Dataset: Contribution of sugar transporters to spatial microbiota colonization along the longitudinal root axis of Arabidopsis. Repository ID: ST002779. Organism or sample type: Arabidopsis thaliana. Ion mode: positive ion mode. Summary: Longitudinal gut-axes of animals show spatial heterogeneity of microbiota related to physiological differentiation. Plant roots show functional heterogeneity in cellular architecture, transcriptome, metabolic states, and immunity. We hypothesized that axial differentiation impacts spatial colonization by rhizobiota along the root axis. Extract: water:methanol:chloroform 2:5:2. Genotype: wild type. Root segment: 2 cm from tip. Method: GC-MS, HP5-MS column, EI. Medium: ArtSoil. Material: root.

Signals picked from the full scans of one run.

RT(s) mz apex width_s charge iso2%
1459 269.054 2.3e3 8 - -
1460 329.052 2.8e3 1 - -
1460 356.086 2.2e3 2 - -
1461 269.052 2.0e3 1 - -
1463 328.048 2.8e3 9 - -
1463 266.035 1.8e3 6 - -
1464 255.030 3.0e3 20 - -
1464 225.054 3.2e3 79 - -
1464 327.043 8.0e3 12 - -
1466 403.063 2.2e3 2 - -
1468 217.108 1.9e3 3 - -
1468 503.131 2.4e3 30 - -
1469 269.055 2.3e3 4 - -
1469 315.047 1.8e3 32 - -
1469 343.051 3.3e3 16 - -
1469 357.088 2.5e3 7 - -
1469 221.095 6.2e3 4 1 -
1469 503.134 2.9e3 5 - -
1469 361.188 2.7e3 2 1 -
1469 415.059 2.7e3 27 - -
1469 431.109 2.6e3 14 - -
1469 195.061 1.9e3 3 - -
1469 430.111 3.8e3 40 - -
1470 356.088 3.8e3 12 - -
1470 328.047 2.6e3 6 - -
1472 403.067 2.0e3 4 - -
1473 192.012 2.4e3 126 - -
1475 329.049 2.6e3 23 1 -
1475 269.055 2.1e3 3 - -
1476 193.006 3.9e3 2 - -
1478 193.003 3.8e3 2 - -
1478 195.061 1.9e3 7 - -
1479 342.039 3.7e3 2 - -
1479 217.105 2.0e3 6 - -
1479 195.064 2.0e3 3 - -
1479 269.052 2.0e3 6 - -
1482 119.005 2.9e3 92 - -
1483 193.006 3.9e3 15 - -
1483 195.062 1.8e3 2 - -
1483 126.021 2.1e3 61 - -
1484 221.096 2.5e3 27 - -
1484 269.055 2.4e3 3 1 -
1485 488.393 2.1e3 2 1 -
1486 266.035 1.8e3 64 - -
1487 415.063 2.4e3 2 1 -
1487 343.056 2.7e3 2 - -
1487 251.001 1.9e3 2 - -
1487 268.036 1.9e3 4 - -
1487 431.113 1.8e3 5 - -
1488 332.083 2.1e3 11 1 -
1488 431.108 1.9e3 8 - -
1488 343.052 3.0e3 1 - -
1488 255.030 2.9e3 23 - -
1491 119.004 2.9e3 21 - -
1491 328.050 2.7e3 18 - -
1491 267.021 5.2e3 38 - -
1491 343.050 2.9e3 4 - -
1494 268.039 1.8e3 3 - -
1495 343.051 3.2e3 4 - -
1496 193.008 3.4e3 2 - -
1496 267.022 4.3e3 4 - -
1498 327.049 7.2e3 2 - -
1499 267.022 4.9e3 3 - -
1499 329.050 2.6e3 23 - -
1500 329.046 2.4e3 5 - -
1500 269.056 2.2e3 9 1 -
1500 192.012 2.4e3 11 - -
1501 346.104 2.8e3 47 - -
1501 385.332 2.0e3 4 1 -
1502 255.032 2.9e3 1 - -
1503 129.079 3.7e3 8 - -
1503 193.006 4.1e3 13 1 -
1503 328.047 2.6e3 3 - -
1504 192.013 2.0e3 7 - -
1505 406.104 2.2e3 50 - -
1506 343.054 3.1e3 8 - -
1506 431.110 2.1e3 23 1 -
1507 328.052 2.6e3 1 - -
1507 269.055 2.3e3 7 - -
1509 328.046 2.8e3 4 - -
1510 403.064 2.2e3 37 - -
1510 269.058 2.1e3 2 - -
1510 328.046 2.8e3 4 - -
1511 269.055 2.4e3 11 - -
1511 195.059 1.8e3 7 - -
1511 343.052 2.9e3 9 - -
1511 329.050 2.5e3 11 - -
1512 255.031 3.0e3 18 - -
1512 328.051 2.3e3 1 - -
1513 329.052 2.2e3 2 - -
1513 269.051 2.0e3 2 - -
1513 328.045 2.3e3 1 - -
1513 403.062 2.1e3 7 - -
1514 193.005 3.9e3 15 - -
1516 329.052 2.2e3 4 - -
1516 251.004 1.9e3 4 - -
1517 329.047 2.3e3 3 - -
1517 327.047 7.9e3 2 - -
1517 192.012 2.3e3 12 - -
1518 343.046 3.3e3 2 - -
1518 195.063 2.0e3 4 - -
1519 193.009 3.5e3 2 - -
1520 225.054 3.2e3 19 1 -
1521 632.498 2.0e3 6 1 21
1522 328.051 2.6e3 5 - -
1522 329.051 2.4e3 4 1 -
1522 192.012 2.1e3 5 - -
1522 195.066 2.2e3 3 - -
1522 403.064 2.2e3 12 - -
1522 295.118 1.9e3 4 - -
1523 221.096 4.3e3 5 1 -
1523 343.050 2.9e3 2 - -
1523 328.049 2.6e3 3 - -
1523 162.978 2.4e3 98 - -
1524 329.047 2.1e3 1 - -
1524 195.063 1.9e3 2 - -
1525 329.052 2.4e3 3 - -
1526 255.031 2.8e3 6 - -
1527 255.030 2.9e3 2 - -
1528 343.049 3.1e3 2 - -
1528 329.048 2.3e3 4 - -
1528 193.005 3.8e3 7 - -
1529 328.047 2.6e3 5 - -
1529 192.012 2.0e3 5 - -
1530 255.029 2.7e3 2 - -
1531 315.048 1.9e3 39 - -
1531 328.050 2.5e3 3 - -
1532 403.065 2.0e3 4 - -
1534 255.030 2.8e3 4 - -
1534 403.060 2.0e3 2 1 -
1535 328.049 2.8e3 6 - -
1535 343.053 2.9e3 9 - -
1536 193.006 4.3e3 10 - -
1536 268.036 1.8e3 10 - -
1537 356.088 2.8e3 22 - -
1537 431.109 2.2e3 30 - -
1538 503.133 2.1e3 48 1 42
1538 357.088 2.1e3 37 - -
1538 267.021 5.2e3 46 - -
1538 328.044 2.2e3 1 - -
1539 403.064 2.0e3 6 - -
1540 255.030 2.9e3 5 - -
1540 329.052 2.6e3 9 - -
1540 269.055 1.9e3 5 - -
1541 662.482 3.5e3 4 - -
1542 403.068 1.9e3 1 - -
1542 316.216 2.5e3 4 2 -
1542 647.458 6.7e3 3 1 -
1542 316.213 2.5e3 2 2 -
1543 195.061 2.0e3 5 - -
1543 329.050 2.3e3 1 - -
1544 147.182 2.8e3 4 1 -
1544 403.063 2.0e3 7 - -
1545 346.104 2.6e3 14 - -
1546 119.005 3.0e3 51 - -
1546 329.052 2.4e3 3 - -
1546 343.055 2.7e3 7 1 -
1547 328.048 2.5e3 14 - -
1548 266.035 1.9e3 22 - -
1550 431.112 2.1e3 2 - -
1550 403.068 1.8e3 3 - -
1551 269.054 2.3e3 9 - -
1551 267.020 4.9e3 8 - -
1553 403.063 2.0e3 4 - -
1555 269.055 2.1e3 4 - -
1555 195.060 1.8e3 2 - -
1556 406.106 2.1e3 2 - -
1556 267.022 4.7e3 5 - -
1557 343.051 2.8e3 5 - -
